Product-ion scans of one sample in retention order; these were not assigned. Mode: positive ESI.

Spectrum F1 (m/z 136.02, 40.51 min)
Peak m/z	Int.
81.0706	0.333
95.0863	0.259
136.0218	1.000

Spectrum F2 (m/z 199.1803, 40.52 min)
Peak m/z	Int.
60.0819	0.039
69.0708	0.234
72.0452	0.054
74.0973	1.000
100.0763	0.322
111.1174	0.313
170.0672	0.057
199.1808	0.309

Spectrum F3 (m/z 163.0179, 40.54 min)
Peak m/z	Int.
53.9555	0.047
71.9406	0.048
105.0342	0.255
121.0078	0.075
163.0184	1.000

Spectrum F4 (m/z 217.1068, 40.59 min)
Peak m/z	Int.
83.0497	0.064
89.0605	0.113
98.8990	0.058
111.0445	0.431
129.0548	0.104
155.0705	1.000
173.0813	0.819
199.0952	0.061
217.1073	0.851

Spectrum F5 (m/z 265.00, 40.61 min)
Peak m/z	Int.
76.1087	0.037
212.8058	0.037
223.9770	0.310
241.9645	0.050
241.9879	1.000
256.0033	0.316
265.0038	0.760

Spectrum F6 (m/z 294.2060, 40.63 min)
Peak m/z	Int.
57.0710	0.073
85.0291	0.742
89.0332	0.055
100.0401	0.058
128.9534	0.093
184.7956	0.056
212.8232	0.056
221.1174	1.000
277.1789	0.213
294.2070	0.116

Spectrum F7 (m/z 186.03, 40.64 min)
Peak m/z	Int.
79.9741	0.042
83.0863	0.083
88.0223	1.000
94.1070	0.049
115.1084	0.047
144.0651	0.066
163.0184	0.982
181.0289	0.672

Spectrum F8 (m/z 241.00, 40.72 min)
Peak m/z	Int.
60.0453	0.039
69.9989	0.014
101.1295	0.015
110.0072	0.016
124.1277	0.015
170.9929	0.015
213.9928	0.216
223.9777	0.072
232.0031	0.176
241.0037	1.000

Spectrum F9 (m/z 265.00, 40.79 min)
Peak m/z	Int.
136.0439	0.010
146.8688	0.012
184.9390	0.012
196.9669	0.023
223.9770	0.340
241.9877	1.000
256.0034	0.294
265.0036	0.861

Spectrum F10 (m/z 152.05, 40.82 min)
Peak m/z	Int.
50.5783	0.012
58.0661	0.214
59.0739	0.285
77.4332	0.015
98.5632	0.018
119.7820	0.015
152.0474	1.000

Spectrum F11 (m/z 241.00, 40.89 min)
Peak m/z	Int.
60.0453	0.047
109.8936	0.011
213.9930	0.249
223.9774	0.111
232.0040	0.217
241.0038	1.000

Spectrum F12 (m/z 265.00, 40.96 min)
Peak m/z	Int.
196.9672	0.019
223.9770	0.368
237.9926	0.013
241.9877	1.000
256.0034	0.298
265.0038	0.889

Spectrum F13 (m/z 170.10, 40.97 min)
Peak m/z	Int.
72.0453	0.446
83.0863	0.083
89.0716	0.948
92.0504	0.044
170.0967	1.000

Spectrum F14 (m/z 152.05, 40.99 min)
Peak m/z	Int.
58.0661	0.190
59.0739	0.258
100.0971	0.016
152.0475	1.000

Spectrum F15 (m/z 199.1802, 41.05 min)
Peak m/z	Int.
69.0707	0.186
74.0973	1.000
83.0867	0.039
89.0232	0.023
100.0764	0.295
111.1173	0.155
120.8319	0.023
199.1811	0.327

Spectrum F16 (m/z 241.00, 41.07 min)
Peak m/z	Int.
60.0453	0.040
62.0796	0.009
63.9679	0.009
101.9418	0.010
202.8679	0.010
213.9928	0.216
223.9769	0.125
232.0035	0.154
241.0037	1.000

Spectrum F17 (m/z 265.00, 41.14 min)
Peak m/z	Int.
196.9655	0.012
214.9787	0.010
223.9550	0.013
223.9772	0.335
223.9981	0.015
237.9918	0.011
241.9877	1.000
256.0037	0.235
265.0038	0.786

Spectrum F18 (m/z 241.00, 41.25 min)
Peak m/z	Int.
60.0455	0.022
70.9158	0.009
140.8474	0.011
213.9929	0.256
218.9875	0.011
223.9775	0.096
232.0032	0.160
241.0038	1.000

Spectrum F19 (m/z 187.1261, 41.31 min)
Peak m/z	Int.
50.9337	0.019
83.0864	0.105
88.0223	1.000
105.0489	0.029
187.1268	0.514

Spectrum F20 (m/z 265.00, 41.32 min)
Peak m/z	Int.
196.9674	0.014
214.9786	0.013
223.9551	0.011
223.9772	0.340
230.9649	0.010
237.9905	0.010
241.9877	1.000
256.0037	0.230
265.0038	0.803

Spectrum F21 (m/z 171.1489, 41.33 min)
Peak m/z	Int.
72.0453	0.377
83.0863	0.087
89.0717	0.754
171.1494	1.000

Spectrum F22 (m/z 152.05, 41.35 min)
Peak m/z	Int.
58.0661	0.200
59.0739	0.246
89.0605	0.030
152.0474	1.000

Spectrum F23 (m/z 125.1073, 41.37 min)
Peak m/z	Int.
60.0327	0.031
111.0211	0.300
125.1077	1.000

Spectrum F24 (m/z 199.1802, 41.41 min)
Peak m/z	Int.
69.0707	0.202
73.0641	0.025
74.0973	1.000
83.0864	0.034
100.0764	0.270
111.1175	0.220
157.9751	0.034
199.1809	0.382

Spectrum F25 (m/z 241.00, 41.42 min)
Peak m/z	Int.
60.0453	0.021
136.8313	0.014
166.8465	0.014
198.9077	0.015
213.9927	0.278
223.9778	0.126
232.0031	0.192
241.0037	1.000

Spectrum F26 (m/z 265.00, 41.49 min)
Peak m/z	Int.
196.9660	0.011
223.9771	0.337
241.9877	1.000
251.9831	0.016
256.0032	0.274
265.0037	0.873

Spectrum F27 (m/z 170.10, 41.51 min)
Peak m/z	Int.
56.9655	0.034
72.0452	0.356
75.9544	0.042
89.0717	1.000
170.0965	0.888

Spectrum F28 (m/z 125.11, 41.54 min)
Peak m/z	Int.
57.7414	0.031
86.4312	0.029
98.6607	0.030
111.0210	0.206
125.1076	1.000

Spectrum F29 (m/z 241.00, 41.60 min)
Peak m/z	Int.
70.0031	0.015
83.8728	0.014
123.0010	0.014
193.0741	0.019
213.9930	0.299
223.9768	0.087
232.0036	0.167
241.0039	1.000

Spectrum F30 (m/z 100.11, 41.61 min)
Peak m/z	Int.
55.0553	0.045
59.0614	1.000
60.0454	0.052
83.0863	0.113
100.1126	0.032

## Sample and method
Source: Mesorhizobium_sp
Mass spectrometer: Q Exactive
Preparation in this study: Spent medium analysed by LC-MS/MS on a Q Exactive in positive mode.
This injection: method: Q Exactive, positive mode, LC-MS/MS; treatment: bacterial isolate incubation in plant exudates; strain: URHA0056; material: spent medium
Project: Avena isolates exudates uptake
MassIVE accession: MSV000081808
